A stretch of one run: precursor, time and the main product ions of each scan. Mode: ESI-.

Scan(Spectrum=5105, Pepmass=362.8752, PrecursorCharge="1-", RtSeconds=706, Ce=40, mz_array=[92.0837,99.9259,118.1231,204.7910,231.0501,256.7424], intensity_array=[87,100,58,73,62,60])

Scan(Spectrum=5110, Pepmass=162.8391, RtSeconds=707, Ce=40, mz_array=[64.0804,92.0849,94.9807,118.9924,121.0520,136.0521,139.1638,140.1625,162.8390], intensity_array=[8,8,7,91,29,11,7,6,100])

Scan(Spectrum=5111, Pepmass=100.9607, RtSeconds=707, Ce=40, mz_array=[54.8988,73.0290,92.0841,100.9608], intensity_array=[1,2,1,100])

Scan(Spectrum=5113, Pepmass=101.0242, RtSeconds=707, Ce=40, mz_array=[53.0301,73.0290,101.0243], intensity_array=[71,100,93])

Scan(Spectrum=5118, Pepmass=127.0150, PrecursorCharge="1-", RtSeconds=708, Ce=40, mz_array=[63.1259,65.3915,82.9457], intensity_array=[88,89,100])

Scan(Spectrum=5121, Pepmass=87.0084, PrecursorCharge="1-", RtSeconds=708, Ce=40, mz_array=[66.0238,76.0367,82.9992,87.0083], intensity_array=[8,8,7,100])

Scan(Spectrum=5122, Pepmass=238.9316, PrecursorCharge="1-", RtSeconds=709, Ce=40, mz_array=[60.0861,71.0660,92.0852,96.9600,102.9567,132.1302,160.8673], intensity_array=[19,21,24,100,32,19,22])

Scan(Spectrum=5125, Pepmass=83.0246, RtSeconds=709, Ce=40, mz_array=[66.9585,83.0246], intensity_array=[1,100])

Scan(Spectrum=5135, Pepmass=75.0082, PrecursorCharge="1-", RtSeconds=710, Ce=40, mz_array=[62.1579,69.0561,71.6787,75.0082], intensity_array=[3,4,4,100])

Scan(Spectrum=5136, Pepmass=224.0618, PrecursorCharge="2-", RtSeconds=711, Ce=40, mz_array=[92.0828,95.5027,96.9598,158.5805,224.0625,250.9828,253.6759,326.9471,351.1637,352.1711], intensity_array=[9,5,100,5,18,5,5,5,30,6])

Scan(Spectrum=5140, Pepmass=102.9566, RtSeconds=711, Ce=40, mz_array=[59.0131,61.9878,74.9613,89.9253], intensity_array=[100,28,72,32])

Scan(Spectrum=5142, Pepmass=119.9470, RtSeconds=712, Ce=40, mz_array=[61.9878,92.0852,105.9093], intensity_array=[100,11,2])

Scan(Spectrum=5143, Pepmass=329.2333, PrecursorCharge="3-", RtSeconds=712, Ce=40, mz_array=[90.9334,99.0814,102.9339,129.0923,146.9235,199.1336,201.1135,326.4702,329.2327,880.3504], intensity_array=[6,4,4,5,4,5,13,4,100,4])

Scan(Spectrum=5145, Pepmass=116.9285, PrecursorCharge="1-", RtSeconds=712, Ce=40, mz_array=[61.9655,73.0476,89.0142,92.0852,99.9257,116.9286], intensity_array=[1,1,3,2,40,100])

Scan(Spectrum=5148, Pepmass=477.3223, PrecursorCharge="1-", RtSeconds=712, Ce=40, mz_array=[78.9870,90.8623,92.0823,93.9325,112.1424,256.9881,392.7200,449.4262], intensity_array=[48,48,100,46,49,54,54,55])

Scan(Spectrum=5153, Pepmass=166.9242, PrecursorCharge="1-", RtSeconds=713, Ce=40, mz_array=[110.9345,138.9293,151.7219], intensity_array=[21,100,14])

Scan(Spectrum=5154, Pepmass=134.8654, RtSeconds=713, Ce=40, mz_array=[59.9717,59.9744,96.9685,134.8656], intensity_array=[1,1,1,100])

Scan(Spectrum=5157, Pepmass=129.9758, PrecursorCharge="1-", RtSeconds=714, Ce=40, mz_array=[61.9877], intensity_array=[100])

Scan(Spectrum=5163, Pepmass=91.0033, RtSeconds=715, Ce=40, mz_array=[52.1111,59.1861,62.6529,66.4746,67.2324,78.0242,81.9542], intensity_array=[78,100,92,86,82,89,82])

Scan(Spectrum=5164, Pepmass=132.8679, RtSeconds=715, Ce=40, mz_array=[65.0137,91.0304,92.0854,96.9694,117.1570,132.8680], intensity_array=[1,1,1,1,1,100])

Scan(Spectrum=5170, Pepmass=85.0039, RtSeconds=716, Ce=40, mz_array=[57.9926,85.0039], intensity_array=[6,100])

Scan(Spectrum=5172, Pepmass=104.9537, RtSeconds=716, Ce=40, mz_array=[76.9586,91.9208,92.0832], intensity_array=[76,63,100])

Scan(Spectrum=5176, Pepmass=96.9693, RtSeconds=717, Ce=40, mz_array=[78.9585,96.9692], intensity_array=[100,12])

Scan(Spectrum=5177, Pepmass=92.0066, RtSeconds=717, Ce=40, mz_array=[65.0139], intensity_array=[100])

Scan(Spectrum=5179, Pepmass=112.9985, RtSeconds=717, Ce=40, mz_array=[68.9952,84.9902], intensity_array=[100,2])

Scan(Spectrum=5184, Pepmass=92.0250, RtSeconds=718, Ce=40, mz_array=[65.0139,92.0252], intensity_array=[100,54])

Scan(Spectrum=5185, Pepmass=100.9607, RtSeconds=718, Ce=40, mz_array=[73.0289,92.0816,93.9187,98.9599,100.9608], intensity_array=[2,1,1,1,100])

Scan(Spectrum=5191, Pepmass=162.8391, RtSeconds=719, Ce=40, mz_array=[53.9225,59.0178,94.9806,118.9929,121.0519,162.8389], intensity_array=[7,7,9,80,15,100])

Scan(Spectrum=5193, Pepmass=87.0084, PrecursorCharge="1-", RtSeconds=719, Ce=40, mz_array=[51.8758,56.7365,78.4956,87.0082], intensity_array=[7,7,8,100])

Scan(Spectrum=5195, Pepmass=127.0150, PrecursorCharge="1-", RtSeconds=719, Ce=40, mz_array=[72.1038,82.9457,92.0819,127.0149], intensity_array=[40,43,100,56])

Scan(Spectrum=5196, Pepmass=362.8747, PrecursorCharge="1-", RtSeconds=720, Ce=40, mz_array=[92.0844,99.9254,100.0636,209.0835], intensity_array=[79,100,49,60])

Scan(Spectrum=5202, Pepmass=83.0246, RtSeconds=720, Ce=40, mz_array=[66.9588,68.0010,83.0247], intensity_array=[1,3,100])

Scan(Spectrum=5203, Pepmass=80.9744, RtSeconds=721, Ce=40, mz_array=[51.5631,55.5041,58.7663,62.8025,66.2676,67.5807,69.0775,69.5038], intensity_array=[95,81,80,87,95,92,88,100])

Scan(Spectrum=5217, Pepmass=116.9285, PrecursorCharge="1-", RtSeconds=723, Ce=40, mz_array=[59.0132,89.0146,99.9258,116.9286], intensity_array=[1,1,37,100])

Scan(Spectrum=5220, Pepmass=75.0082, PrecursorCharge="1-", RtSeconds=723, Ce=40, mz_array=[54.0888,59.5936,75.0082], intensity_array=[3,3,100])

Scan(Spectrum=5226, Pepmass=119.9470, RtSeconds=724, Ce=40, mz_array=[61.9877,65.0140,67.0095,92.0848], intensity_array=[100,3,3,6])

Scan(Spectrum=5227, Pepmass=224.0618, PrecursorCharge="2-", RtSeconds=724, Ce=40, mz_array=[96.9598,99.7154,102.3300,124.0386,136.9970,165.2893,224.0626,250.7451,351.1614,392.1267], intensity_array=[100,3,3,3,3,3,18,4,19,4])

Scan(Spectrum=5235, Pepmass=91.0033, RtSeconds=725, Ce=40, mz_array=[50.6252,65.0138,72.8095], intensity_array=[79,100,85])

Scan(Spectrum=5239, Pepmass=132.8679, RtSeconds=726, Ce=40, mz_array=[105.6675,132.8680], intensity_array=[1,100])

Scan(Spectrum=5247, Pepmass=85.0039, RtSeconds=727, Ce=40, mz_array=[54.4174,57.8742,57.9928,59.4398,64.6788,78.3405,85.0039], intensity_array=[2,1,3,1,2,1,100])

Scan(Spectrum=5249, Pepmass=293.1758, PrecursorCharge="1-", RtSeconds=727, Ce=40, mz_array=[71.0134,177.0924,192.1154,205.1233,218.0953,220.1477,221.1552,236.1063,293.1768], intensity_array=[5,8,10,11,2,63,100,44,6])

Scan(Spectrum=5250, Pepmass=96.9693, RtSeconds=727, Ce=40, mz_array=[78.9585,96.9692], intensity_array=[100,18])

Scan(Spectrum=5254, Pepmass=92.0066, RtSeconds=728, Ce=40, mz_array=[65.0139], intensity_array=[100])

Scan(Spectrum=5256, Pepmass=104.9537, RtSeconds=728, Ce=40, mz_array=[63.0408,63.8251,83.4377,92.0845,101.6109], intensity_array=[82,78,77,100,85])

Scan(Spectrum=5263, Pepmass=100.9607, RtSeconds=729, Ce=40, mz_array=[73.0289,100.9608], intensity_array=[2,100])

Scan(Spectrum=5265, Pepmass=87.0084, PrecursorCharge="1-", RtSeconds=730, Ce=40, mz_array=[52.4622,75.2163,87.0082], intensity_array=[8,10,100])

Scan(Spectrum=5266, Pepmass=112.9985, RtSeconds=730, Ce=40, mz_array=[68.9952], intensity_array=[100])

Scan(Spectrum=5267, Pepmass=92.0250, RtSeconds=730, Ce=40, mz_array=[65.0139,92.0250], intensity_array=[100,60])

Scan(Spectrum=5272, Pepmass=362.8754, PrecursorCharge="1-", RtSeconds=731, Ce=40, mz_array=[82.0443,92.0848,99.9255,101.0595,117.1051,151.8432,185.1684,262.2771], intensity_array=[16,100,30,18,22,18,20,19])

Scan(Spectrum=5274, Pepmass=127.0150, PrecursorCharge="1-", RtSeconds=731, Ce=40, mz_array=[78.8847,82.9457,85.0406,92.0807,92.0860,127.0149], intensity_array=[30,39,38,37,100,37])

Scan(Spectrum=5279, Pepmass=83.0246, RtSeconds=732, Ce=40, mz_array=[66.9588,68.0010,83.0246], intensity_array=[1,2,100])

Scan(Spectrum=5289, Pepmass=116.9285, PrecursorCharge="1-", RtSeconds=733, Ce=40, mz_array=[99.9257,116.9286], intensity_array=[36,100])

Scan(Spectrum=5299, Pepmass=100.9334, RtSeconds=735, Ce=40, mz_array=[59.0132,73.0289,100.9335], intensity_array=[8,9,100])

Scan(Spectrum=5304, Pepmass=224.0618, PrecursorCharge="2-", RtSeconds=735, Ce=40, mz_array=[90.8477,96.9600,177.9034,224.0615,259.0399,260.4534,280.5359,308.9785,330.9131,351.1632], intensity_array=[3,100,5,19,4,3,4,4,4,19])

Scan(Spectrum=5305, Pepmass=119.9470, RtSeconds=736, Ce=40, mz_array=[61.0085,61.9877,66.9289,92.0852], intensity_array=[2,100,2,3])

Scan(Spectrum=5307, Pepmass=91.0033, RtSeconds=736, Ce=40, mz_array=[59.2330,65.0138,82.2413], intensity_array=[52,100,60])

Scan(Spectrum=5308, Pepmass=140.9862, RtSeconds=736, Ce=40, mz_array=[82.9537,92.0831,99.0562,110.8958,112.8922,117.8558], intensity_array=[100,28,30,38,35,23])

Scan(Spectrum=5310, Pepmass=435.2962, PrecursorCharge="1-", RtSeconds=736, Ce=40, mz_array=[58.9314,103.8513,111.1404,122.8766,172.1019,376.7280], intensity_array=[89,95,81,100,88,91])

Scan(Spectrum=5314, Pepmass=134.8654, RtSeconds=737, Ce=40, mz_array=[92.0812,92.0862,105.0300,134.8656], intensity_array=[1,2,1,100])

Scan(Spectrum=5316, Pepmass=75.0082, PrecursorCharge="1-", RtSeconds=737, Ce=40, mz_array=[52.0246,55.5007,57.3869,71.4606,72.9926,75.0082], intensity_array=[2,3,2,3,4,100])

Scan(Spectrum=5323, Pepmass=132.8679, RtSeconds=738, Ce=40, mz_array=[51.0214,58.6494,101.5687,132.8679], intensity_array=[1,1,1,100])

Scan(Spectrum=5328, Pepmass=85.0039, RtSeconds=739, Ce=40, mz_array=[53.9217,57.9925,85.0039], intensity_array=[2,4,100])

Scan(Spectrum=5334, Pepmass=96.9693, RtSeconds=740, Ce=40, mz_array=[78.9585,96.9695], intensity_array=[100,16])

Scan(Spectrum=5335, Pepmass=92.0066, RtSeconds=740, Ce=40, mz_array=[65.0138], intensity_array=[100])

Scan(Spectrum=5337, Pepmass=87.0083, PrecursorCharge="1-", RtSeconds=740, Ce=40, mz_array=[52.3538,62.7695,87.0083], intensity_array=[9,9,100])

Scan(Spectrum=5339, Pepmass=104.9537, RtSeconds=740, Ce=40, mz_array=[56.8061,92.0826], intensity_array=[87,100])

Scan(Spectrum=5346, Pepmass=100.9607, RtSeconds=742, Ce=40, mz_array=[73.0289,100.9608], intensity_array=[1,100])

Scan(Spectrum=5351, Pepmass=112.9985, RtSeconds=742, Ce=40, mz_array=[68.9952], intensity_array=[100])

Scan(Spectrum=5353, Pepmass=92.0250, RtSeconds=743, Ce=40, mz_array=[65.0139,92.0251], intensity_array=[100,58])

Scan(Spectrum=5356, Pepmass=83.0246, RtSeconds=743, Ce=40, mz_array=[66.9585,68.0010,83.0246], intensity_array=[3,2,100])

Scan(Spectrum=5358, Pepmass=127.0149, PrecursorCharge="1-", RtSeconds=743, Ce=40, mz_array=[83.4345,91.2441,92.0845,95.8505,127.0156], intensity_array=[78,74,80,77,100])

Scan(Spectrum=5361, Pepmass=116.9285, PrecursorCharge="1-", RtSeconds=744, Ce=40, mz_array=[99.9257,100.9258,116.9285], intensity_array=[36,1,100])

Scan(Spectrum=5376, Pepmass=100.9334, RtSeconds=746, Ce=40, mz_array=[55.0182,83.9304,92.0857,95.0302,100.9334], intensity_array=[1,2,2,1,100])

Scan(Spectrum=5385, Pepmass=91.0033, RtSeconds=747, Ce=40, mz_array=[55.0761,58.0111,65.0140], intensity_array=[80,73,100])

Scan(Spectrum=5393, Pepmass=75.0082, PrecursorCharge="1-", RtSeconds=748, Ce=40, mz_array=[53.2966,63.7617,75.0082], intensity_array=[3,3,100])

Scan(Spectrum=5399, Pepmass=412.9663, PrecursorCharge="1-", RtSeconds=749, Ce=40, mz_array=[168.9903,346.3518,349.0699,396.8707], intensity_array=[100,56,66,65])

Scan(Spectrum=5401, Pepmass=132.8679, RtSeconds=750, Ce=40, mz_array=[65.0141,99.1662,132.8679], intensity_array=[2,2,100])

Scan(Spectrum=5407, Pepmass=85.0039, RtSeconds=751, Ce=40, mz_array=[51.3653,57.9927,85.0039], intensity_array=[1,3,100])

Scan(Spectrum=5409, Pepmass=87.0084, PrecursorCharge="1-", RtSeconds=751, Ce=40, mz_array=[53.6662,66.3764,71.9725,87.0084], intensity_array=[6,8,7,100])

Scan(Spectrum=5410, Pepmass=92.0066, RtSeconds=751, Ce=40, mz_array=[65.0140], intensity_array=[100])

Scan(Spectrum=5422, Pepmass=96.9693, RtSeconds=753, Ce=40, mz_array=[78.9585,96.9693], intensity_array=[100,15])

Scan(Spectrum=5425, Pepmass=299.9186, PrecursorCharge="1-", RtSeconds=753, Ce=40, mz_array=[55.7736,75.8678,82.2481,99.9258,146.3297,168.1000,171.1401], intensity_array=[66,66,71,82,68,66,100])

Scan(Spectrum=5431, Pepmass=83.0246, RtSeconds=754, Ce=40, mz_array=[66.9585,68.0008,83.0247], intensity_array=[1,1,100])

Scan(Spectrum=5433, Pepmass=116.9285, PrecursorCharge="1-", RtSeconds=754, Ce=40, mz_array=[92.0865,99.9257,100.9259,116.9286], intensity_array=[1,34,1,100])

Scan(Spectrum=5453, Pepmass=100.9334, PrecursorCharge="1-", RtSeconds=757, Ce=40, mz_array=[59.0130,69.0052,73.0289,83.9304,92.0825,98.8942,100.9334], intensity_array=[1,1,1,1,1,1,100])

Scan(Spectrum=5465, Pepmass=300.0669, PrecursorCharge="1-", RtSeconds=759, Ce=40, mz_array=[58.0529,92.0863,99.9258,142.9432,171.1391,239.0186,274.0872], intensity_array=[9,13,59,11,100,13,22])

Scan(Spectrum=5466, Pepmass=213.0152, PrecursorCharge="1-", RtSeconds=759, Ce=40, mz_array=[92.0836,100.9339,116.1132,123.0593,134.9016,177.9029,182.7778,197.9922,213.0162], intensity_array=[48,14,11,11,11,93,11,100,21])

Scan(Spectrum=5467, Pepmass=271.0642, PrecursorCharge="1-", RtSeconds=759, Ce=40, mz_array=[99.9258,100.9334,115.9207,259.1348,271.0647], intensity_array=[75,100,57,43,74])

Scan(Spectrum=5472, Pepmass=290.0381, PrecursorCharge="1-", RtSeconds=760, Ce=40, mz_array=[53.0112,92.0844,100.9334,118.8999,159.8984], intensity_array=[27,100,41,40,25])

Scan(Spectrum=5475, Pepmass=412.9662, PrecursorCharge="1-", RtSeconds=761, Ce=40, mz_array=[66.0189,97.8697,118.9924,141.9778,168.9895,174.0581,218.9864,246.8133,293.2309,368.9753], intensity_array=[8,8,18,9,100,9,21,8,9,42])

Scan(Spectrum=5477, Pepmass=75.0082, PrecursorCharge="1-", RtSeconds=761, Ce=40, mz_array=[51.4971,54.5208,66.3772,75.0082], intensity_array=[3,3,3,100])

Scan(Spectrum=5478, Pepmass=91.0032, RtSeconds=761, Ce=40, mz_array=[50.6781,65.0139,72.0257,87.3293], intensity_array=[39,100,40,45])

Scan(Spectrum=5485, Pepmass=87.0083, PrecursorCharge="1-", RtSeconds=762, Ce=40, mz_array=[52.1604,57.9332,76.7906,77.3233,87.0082], intensity_array=[7,8,8,10,100])

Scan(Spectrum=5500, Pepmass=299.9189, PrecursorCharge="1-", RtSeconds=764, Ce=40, mz_array=[92.0852,99.9254,143.0245,171.1401,231.9339,238.9489], intensity_array=[66,75,43,100,45,44])

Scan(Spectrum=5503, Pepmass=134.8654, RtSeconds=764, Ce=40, mz_array=[99.9258,134.8656], intensity_array=[13,100])

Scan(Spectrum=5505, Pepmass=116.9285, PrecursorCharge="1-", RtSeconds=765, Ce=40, mz_array=[99.9258,100.9257,116.9286], intensity_array=[35,1,100])

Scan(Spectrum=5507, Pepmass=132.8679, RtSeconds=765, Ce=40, mz_array=[65.0139,92.0833,115.9213,132.8680], intensity_array=[2,1,1,100])

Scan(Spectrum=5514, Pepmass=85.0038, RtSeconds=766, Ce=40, mz_array=[76.6051,82.8430,85.0040], intensity_array=[2,2,100])

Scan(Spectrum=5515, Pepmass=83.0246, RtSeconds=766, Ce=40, mz_array=[66.0089,66.9585,68.0010,77.0914,83.0246], intensity_array=[1,2,2,1,100])

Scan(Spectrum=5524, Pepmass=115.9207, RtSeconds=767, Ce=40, mz_array=[89.0143,97.9310,99.9257,115.9207], intensity_array=[5,9,100,14])

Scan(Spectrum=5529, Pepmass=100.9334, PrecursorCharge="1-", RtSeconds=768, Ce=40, mz_array=[83.9306,100.9334], intensity_array=[1,100])

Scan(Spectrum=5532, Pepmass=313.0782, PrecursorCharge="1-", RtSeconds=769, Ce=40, mz_array=[74.9904,91.0217,92.0845,93.0013], intensity_array=[34,100,2,38])

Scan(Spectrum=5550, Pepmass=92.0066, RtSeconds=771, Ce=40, mz_array=[65.0139], intensity_array=[100])

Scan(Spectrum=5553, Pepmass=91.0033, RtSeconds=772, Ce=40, mz_array=[57.5092,65.0141,81.5670], intensity_array=[84,100,71])

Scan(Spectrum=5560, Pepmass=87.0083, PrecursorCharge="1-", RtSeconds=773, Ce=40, mz_array=[53.6762,55.4097,63.6219,66.3372,75.8239,87.0083], intensity_array=[7,6,6,7,7,100])

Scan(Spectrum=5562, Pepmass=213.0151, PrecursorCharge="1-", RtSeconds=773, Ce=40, mz_array=[65.9080,118.9243,136.0620,177.9035,197.9922,213.0155], intensity_array=[12,63,12,100,79,16])

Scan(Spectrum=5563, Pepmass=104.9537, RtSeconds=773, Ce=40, mz_array=[54.1311,70.0800], intensity_array=[100,99])

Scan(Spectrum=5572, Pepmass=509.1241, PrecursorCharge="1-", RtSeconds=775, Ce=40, mz_array=[55.9902,92.0823,99.9258,102.1220,115.9206,154.9699,156.8972,237.9704,498.4163,509.1237], intensity_array=[15,100,23,15,24,17,16,18,17,23])

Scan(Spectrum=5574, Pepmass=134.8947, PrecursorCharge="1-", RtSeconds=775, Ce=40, mz_array=[99.9258,134.8947], intensity_array=[6,100])

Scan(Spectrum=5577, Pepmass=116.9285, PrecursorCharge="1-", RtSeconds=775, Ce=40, mz_array=[99.9258,100.9257,116.9286], intensity_array=[36,1,100])

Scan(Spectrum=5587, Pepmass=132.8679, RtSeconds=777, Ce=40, mz_array=[59.9405,115.9211,123.9709,132.8680], intensity_array=[1,2,1,100])

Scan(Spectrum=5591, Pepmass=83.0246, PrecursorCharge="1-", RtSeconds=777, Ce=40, mz_array=[66.9585,68.0010,83.0247], intensity_array=[1,1,100])

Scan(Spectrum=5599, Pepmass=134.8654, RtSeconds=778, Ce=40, mz_array=[58.0709,74.0019,99.9256,125.9939,134.8657], intensity_array=[1,1,15,1,100])

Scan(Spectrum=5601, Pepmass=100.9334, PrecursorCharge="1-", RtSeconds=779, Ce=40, mz_array=[83.9304,100.9334], intensity_array=[1,100])

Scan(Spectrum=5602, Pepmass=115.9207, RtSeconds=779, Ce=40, mz_array=[89.0142,97.9311,99.9258,115.9206], intensity_array=[4,9,100,12])

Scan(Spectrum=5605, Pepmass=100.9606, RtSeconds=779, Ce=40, mz_array=[83.9307,100.9608], intensity_array=[5,100])

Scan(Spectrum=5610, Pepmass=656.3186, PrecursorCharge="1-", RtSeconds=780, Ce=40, mz_array=[92.0807,92.0866,112.9856,173.8484,275.3460,284.0174,289.7482,304.9514,556.2885,588.2413], intensity_array=[6,12,100,2,2,2,2,3,2,2])

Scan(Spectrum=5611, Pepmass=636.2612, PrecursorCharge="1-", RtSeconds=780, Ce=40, mz_array=[92.0836,92.9283,99.9258,116.9286,322.0969,489.4395], intensity_array=[2,3,4,100,2,2])

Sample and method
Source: Canis lupus familiaris
Acquired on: Thermo Q Exactive Orbitrap
Material: serum
This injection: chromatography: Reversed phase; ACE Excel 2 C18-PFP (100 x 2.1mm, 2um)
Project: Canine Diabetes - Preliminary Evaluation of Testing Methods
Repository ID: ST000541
